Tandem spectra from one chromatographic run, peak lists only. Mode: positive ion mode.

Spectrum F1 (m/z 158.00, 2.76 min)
intense: 97.0081, 125.0027. moderate: 78.9977, 106.9924. faint: 139.0183.

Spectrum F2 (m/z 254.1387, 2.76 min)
intense: 152.0706, 208.1333, 254.1387. faint: 82.0657, 86.0969, 96.0811, 98.0604, 110.0603, 112.0760, 123.0440, 124.0757, 140.0705, 166.0861, 180.1380, 226.1439.

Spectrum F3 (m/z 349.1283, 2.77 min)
intense: 161.0597, 189.0547, 190.0625, 191.0703, 207.0652, 349.1281. moderate: 162.0676. faint: 57.0707, 147.0443, 164.0469, 165.0550.

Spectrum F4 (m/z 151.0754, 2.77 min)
intense: 121.0650, 151.0754. moderate: 91.0548, 128.0194. faint: 93.0705, 95.0496, 95.0863, 100.0248, 103.0547, 105.0038, 109.0654, 118.0351, 139.0753, 146.0304, 149.0712.

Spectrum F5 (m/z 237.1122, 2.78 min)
intense: 99.0809, 139.0390, 237.1121. moderate: 125.0235. faint: 85.0291, 195.1016.

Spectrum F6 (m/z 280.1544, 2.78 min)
intense: 174.1278, 234.1489, 280.1545. moderate: 117.0702, 220.1333. faint: 72.0815, 105.0703, 120.0811, 121.0651.

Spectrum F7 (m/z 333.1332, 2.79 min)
intense: 333.1331. moderate: 159.0806, 187.0755. faint: 55.0551, 73.0654, 91.0547, 101.0603, 131.0859, 145.0650, 146.0721, 158.0727, 173.0598, 175.0757, 189.0911, 205.0859, 215.0709, 233.0812, 243.1378, 269.1189, 271.1333, 287.1280, 315.1233.

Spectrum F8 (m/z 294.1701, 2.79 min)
intense: 105.0703, 234.1488, 248.1645, 294.1700. moderate: 121.0650, 132.0809, 188.1434. faint: 69.0706, 86.0971, 103.0546, 119.0733, 120.0811, 146.0964.

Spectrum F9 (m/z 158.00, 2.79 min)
intense: 97.0082, 106.9924, 125.0028. moderate: 78.9978. faint: 139.0183.

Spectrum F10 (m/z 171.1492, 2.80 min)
intense: 72.0452, 89.0716, 171.1493. moderate: 83.0863. faint: 55.0552, 69.0707, 97.0082, 126.9557, 130.0081, 144.9662, 148.0183.

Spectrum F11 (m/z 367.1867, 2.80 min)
intense: 82.0658, 120.0811, 148.0758, 150.1280, 192.1384, 208.0971, 220.1333, 236.0919, 367.1837. moderate: 69.0707, 94.0658, 124.0760, 261.1602, 279.1709, 307.1657, 325.1761. faint: 65.9533, 86.0967, 136.0758, 162.0916, 166.0865, 349.1759.

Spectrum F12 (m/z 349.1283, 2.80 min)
intense: 191.0704, 331.1178, 349.1282. moderate: 57.0708, 149.0599, 161.0597, 175.0391, 189.0547, 190.0626, 207.0652. faint: 159.0444, 163.0389, 173.0601, 174.0673.

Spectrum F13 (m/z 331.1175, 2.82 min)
intense: 191.0705, 331.1180. moderate: 57.0708, 149.0600. faint: 161.0600, 163.0391, 173.0600, 175.0392, 190.0628, 289.1075.

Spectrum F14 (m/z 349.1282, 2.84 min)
intense: 191.0704, 331.1177. moderate: 57.0708, 149.0598, 175.0392. faint: 159.0441, 161.0597, 163.0389, 173.0598, 174.0676, 190.0624, 349.1281.

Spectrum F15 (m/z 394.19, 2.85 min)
intense: 191.0706, 331.1183, 349.1286. moderate: 57.0708, 149.0603. faint: 161.0599, 164.0711.

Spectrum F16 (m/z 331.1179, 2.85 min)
intense: 191.0706, 331.1181. moderate: 57.0708. faint: 149.0600, 161.0599, 163.0390, 173.0597, 175.0392, 190.0626, 289.1075.

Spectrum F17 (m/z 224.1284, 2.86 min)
intense: 136.1124, 182.1179, 224.1284. moderate: 178.1230. faint: 82.0659, 94.0658.

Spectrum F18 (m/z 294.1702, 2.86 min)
intense: 105.0705, 234.1492, 248.1649, 294.1704. moderate: 121.0652, 132.0811, 188.1438. faint: 69.0708, 86.0971, 119.0736, 120.0811.

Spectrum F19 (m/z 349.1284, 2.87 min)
intense: 191.0704, 331.1180. moderate: 57.0708, 149.0600, 175.0391. faint: 159.0442, 161.0601, 163.0393, 173.0600, 174.0673, 190.0627, 349.1285.

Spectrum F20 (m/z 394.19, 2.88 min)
intense: 191.0707, 331.1180, 349.1280. moderate: 57.0707, 136.0760, 149.0596. faint: 86.0972, 116.0716, 136.0663, 136.1118, 159.0439, 163.0394, 164.0703, 175.0393, 178.1228, 193.1352, 366.2360, 385.3027.

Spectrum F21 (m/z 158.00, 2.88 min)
intense: 97.0082, 125.0028. moderate: 78.9978, 106.9924. faint: 139.0184.

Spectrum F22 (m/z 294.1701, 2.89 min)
intense: 105.0705, 234.1490, 248.1647, 294.1704. moderate: 121.0652, 132.0811, 188.1436. faint: 69.0708, 86.0971, 119.0733, 120.0811.

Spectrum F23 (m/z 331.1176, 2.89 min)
intense: 191.0705, 331.1180. moderate: 57.0708. faint: 149.0600, 161.0600, 163.0391, 173.0600, 175.0391.

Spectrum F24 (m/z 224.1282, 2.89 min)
intense: 136.1123, 182.1178, 224.1284. moderate: 150.1279, 178.1226. faint: 82.0658, 94.0658, 95.0735, 96.0814, 108.0811, 155.9749, 196.1336, 200.9728, 210.0117.

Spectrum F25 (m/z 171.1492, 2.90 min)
intense: 72.0452, 89.0716, 171.1494. moderate: 55.0551, 83.0863. faint: 69.0706, 97.0081, 126.9557, 148.0186.

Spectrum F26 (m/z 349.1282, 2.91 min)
intense: 191.0704, 331.1179. moderate: 57.0708, 149.0599, 175.0393. faint: 161.0598, 163.0387, 173.0598, 174.0678, 190.0625, 349.1285.

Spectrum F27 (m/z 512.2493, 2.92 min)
intense: 149.1328, 208.0607, 252.0869, 512.2501. moderate: 81.0707, 93.0706, 107.0860, 180.0655. faint: 67.0551, 79.0551, 81.0344, 109.0290, 112.0399, 126.0190, 133.0285, 179.0579, 220.0611, 264.0868, 476.2285.

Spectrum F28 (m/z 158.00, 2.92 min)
intense: 97.0083, 125.0029. moderate: 78.9978, 106.9925. faint: 139.0184.

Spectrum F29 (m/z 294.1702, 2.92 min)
intense: 234.1493, 248.1650, 294.1707. moderate: 69.0708, 105.0705, 120.0812, 121.0653, 188.1437. faint: 86.0972, 103.0547, 119.0737, 132.0812.

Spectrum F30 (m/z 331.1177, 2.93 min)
intense: 191.0706, 331.1183. moderate: 57.0709. faint: 149.0600, 161.0600, 163.0393, 173.0600, 175.0394, 190.0630, 289.1078.

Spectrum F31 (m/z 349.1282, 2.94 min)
intense: 191.0704, 331.1179. moderate: 57.0709, 149.0598, 175.0393, 349.1282. faint: 66.0971, 161.0599, 163.0393, 173.0597, 174.0677, 190.0623.

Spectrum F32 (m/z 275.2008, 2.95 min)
intense: 275.2008. moderate: 67.0551, 81.0706, 91.0549, 93.0705, 95.0862, 105.0704, 119.0860, 133.1014, 147.1171. faint: 55.0551, 69.0707, 79.0550, 107.0861, 121.1016, 131.0859, 145.1013, 159.1168, 161.1327, 173.1329, 239.1795, 257.1903.

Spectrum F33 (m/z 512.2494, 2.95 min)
intense: 149.1326, 208.0606, 252.0869, 512.2496. moderate: 81.0706, 93.0704. faint: 67.0550, 79.0550, 81.0340, 91.0547, 107.0863, 109.0290, 112.0396, 121.1015, 133.0286, 146.0609, 174.0765, 180.0663, 220.0602, 264.0876, 476.2289.

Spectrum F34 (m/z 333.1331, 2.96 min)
intense: 333.1335. moderate: 159.0806, 187.0758, 233.0812. faint: 55.0551, 66.0267, 66.0303, 73.0656, 91.0549, 101.0604, 145.0652, 146.0729, 158.0727, 173.0606, 188.0832, 189.0911, 205.0867, 215.0704, 228.1149, 243.1375, 271.1328, 289.1444.

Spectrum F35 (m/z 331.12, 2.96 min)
intense: 191.0705, 331.1180. moderate: 57.0708, 149.0600. faint: 145.0649, 161.0598, 163.0392, 173.0598, 175.0392, 190.0626, 289.1077.

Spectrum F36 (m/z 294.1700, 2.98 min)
intense: 234.1490, 248.1647, 294.1704. moderate: 105.0704, 120.0811, 121.0652, 188.1436. faint: 69.0707, 86.0972, 119.0734, 132.0810.

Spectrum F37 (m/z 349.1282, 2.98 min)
intense: 191.0705, 331.1180, 349.1286. moderate: 57.0708, 149.0600, 175.0390. faint: 66.0965, 161.0601, 163.0392, 173.0600, 174.0683, 190.0630.

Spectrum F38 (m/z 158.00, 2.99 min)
intense: 97.0083, 125.0029. moderate: 78.9978, 106.9925. faint: 139.0184.

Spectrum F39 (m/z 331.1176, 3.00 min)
intense: 191.0704, 331.1179. moderate: 57.0708. faint: 149.0600, 161.0599, 163.0389, 173.0604, 175.0391, 190.0628, 289.1068.

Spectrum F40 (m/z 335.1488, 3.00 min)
intense: 191.0704, 317.1386, 335.1488. moderate: 57.0708, 135.0807, 147.0808, 163.0755, 299.1280. faint: 91.0547, 107.0860, 117.0704, 119.0858, 173.0599, 215.0705, 233.0814, 257.1174, 271.1337, 281.1172.

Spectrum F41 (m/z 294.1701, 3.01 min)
intense: 105.0704, 234.1490, 248.1647, 294.1702. moderate: 69.0707, 120.0812, 121.0651, 132.0810, 188.1434. faint: 86.0971, 103.0546, 119.0733.

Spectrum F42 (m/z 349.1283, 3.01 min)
intense: 191.0704, 331.1178, 349.1285. moderate: 57.0708, 149.0600, 175.0391. faint: 65.9498, 161.0598, 162.0676, 163.0393, 173.0598, 174.0680, 189.0543, 190.0626, 219.0654, 237.0748, 265.0702.

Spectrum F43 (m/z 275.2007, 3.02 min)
intense: 275.2007. moderate: 67.0551, 79.0550, 81.0706, 91.0549, 93.0705, 95.0861, 105.0704, 119.0859, 133.1013, 147.1169, 173.1326, 257.1902. faint: 69.0707, 107.0861, 117.0702, 121.1014, 131.0857, 145.1013, 159.1169, 161.1327, 239.1797.

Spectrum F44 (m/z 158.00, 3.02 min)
intense: 97.0082, 125.0029. moderate: 78.9978, 106.9925. faint: 139.0184.

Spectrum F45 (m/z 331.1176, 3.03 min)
intense: 191.0704, 331.1178. moderate: 57.0708. faint: 145.0649, 149.0599, 161.0600, 163.0390, 175.0392, 190.0630, 289.1076.

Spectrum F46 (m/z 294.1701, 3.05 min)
intense: 234.1490, 248.1646, 294.1703. moderate: 69.0707, 105.0703, 120.0811, 121.0652, 188.1436. faint: 86.0971, 91.0550, 119.0735, 132.0810.

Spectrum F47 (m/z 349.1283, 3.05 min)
intense: 191.0704, 331.1178, 349.1288. moderate: 57.0708, 149.0599, 175.0392. faint: 159.0447, 161.0596, 163.0390, 173.0600, 174.0677, 190.0625.

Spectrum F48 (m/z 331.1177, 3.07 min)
intense: 191.0704, 331.1178. moderate: 57.0708. faint: 149.0599, 161.0598, 163.0394, 173.0596, 175.0390, 190.0627, 289.1079.

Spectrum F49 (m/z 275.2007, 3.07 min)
intense: 275.2007. moderate: 67.0551, 81.0706, 91.0549, 93.0707, 95.0861, 105.0704, 119.0858, 133.1014, 173.1327, 257.1904. faint: 55.0550, 69.0706, 79.0548, 107.0860, 117.0701, 131.0858, 145.1015, 147.1169, 159.1172, 161.1327, 239.1794.

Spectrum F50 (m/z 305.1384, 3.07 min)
intense: 191.0703, 305.1382. moderate: 57.0707, 149.0597, 159.0439, 173.0598, 174.0676, 175.0753, 203.0701, 287.1278. faint: 115.0547, 117.0704, 145.0649, 149.1329, 161.0597, 163.0390, 175.0391, 189.0554, 190.0625, 227.1063, 245.1167, 259.1328.

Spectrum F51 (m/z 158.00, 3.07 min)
intense: 97.0081, 125.0027. moderate: 78.9977, 106.9924. faint: 139.0183.

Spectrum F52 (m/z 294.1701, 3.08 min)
intense: 234.1490, 248.1646, 294.1703. moderate: 69.0707, 105.0704, 120.0812, 121.0650, 188.1435. faint: 86.0972, 103.0545, 119.0733, 132.0811.

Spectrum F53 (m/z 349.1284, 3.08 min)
intense: 191.0704, 331.1179, 349.1286. moderate: 57.0708, 149.0601, 175.0393. faint: 145.0648, 159.0444, 161.0597, 163.0394, 173.0604, 174.0672, 190.0628.

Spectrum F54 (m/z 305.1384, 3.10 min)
intense: 191.0703, 305.1385. moderate: 57.0708, 149.0597, 161.0596, 173.0596, 174.0677, 175.0755, 203.0704, 287.1278. faint: 115.0545, 117.0702, 133.0647, 145.0648, 159.0439, 163.0391, 175.0394, 189.0547, 190.0627, 207.0654, 227.1071, 245.1169.

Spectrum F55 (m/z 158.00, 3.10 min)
intense: 97.0082, 125.0028. moderate: 78.9978, 106.9924. faint: 139.0183.

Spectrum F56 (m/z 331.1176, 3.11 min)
intense: 191.0704, 331.1177. moderate: 57.0708. faint: 145.0650, 146.0723, 149.0597, 161.0594, 163.0393, 173.0604, 175.0387, 190.0625, 289.1078.

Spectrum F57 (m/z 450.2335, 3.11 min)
intense: 155.0704, 433.2071, 450.2335. moderate: 55.0552, 83.0499, 111.0445, 173.0809, 217.1072. faint: 101.0604, 113.0600, 127.0757, 389.1809.

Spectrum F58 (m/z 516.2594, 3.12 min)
intense: 105.0704, 147.1169, 151.0755, 366.1913, 516.2601. moderate: 91.0548, 112.0397, 121.0651, 174.0764, 175.1118, 262.1076, 306.1337, 348.1812. faint: 67.0549, 81.0708, 119.0859, 124.0394, 130.0503, 175.0760, 231.0659, 324.1452, 498.2483.

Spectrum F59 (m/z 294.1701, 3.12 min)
intense: 234.1490, 248.1647, 294.1703. moderate: 105.0704, 120.0811, 121.0651, 188.1435. faint: 69.0707, 86.0971, 103.0549, 119.0733, 132.0807.

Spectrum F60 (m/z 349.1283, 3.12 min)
intense: 191.0704, 331.1178. moderate: 57.0708, 149.0598, 173.0599, 175.0391, 303.1230, 349.1284. faint: 145.0651, 159.0441, 161.0596, 163.0391, 174.0672, 190.0627.

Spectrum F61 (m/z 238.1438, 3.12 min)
intense: 150.1278, 196.1334, 238.1439. moderate: 82.0658, 94.0657, 192.1384. faint: 69.0707.

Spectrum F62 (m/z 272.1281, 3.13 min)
intense: 184.1122, 230.1178, 272.1282. moderate: 91.0549, 103.0548, 226.1227. faint: 82.0658, 94.0657, 107.0496, 131.0495, 182.0967.

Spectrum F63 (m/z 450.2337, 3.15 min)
intense: 155.0704, 433.2074, 450.2343. moderate: 55.0551, 83.0499, 111.0446, 173.0814, 217.1074. faint: 66.0307, 101.0602, 113.0602, 127.0758, 389.1823.

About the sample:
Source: Nigrospora oryzae
MS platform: Q Exactive Plus
Preparation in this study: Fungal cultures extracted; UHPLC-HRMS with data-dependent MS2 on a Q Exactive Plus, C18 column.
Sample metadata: method: UHPLC-HRMS ddMS2 C18 Q Exactive Plus
Dataset: environmental fungi dataset 01
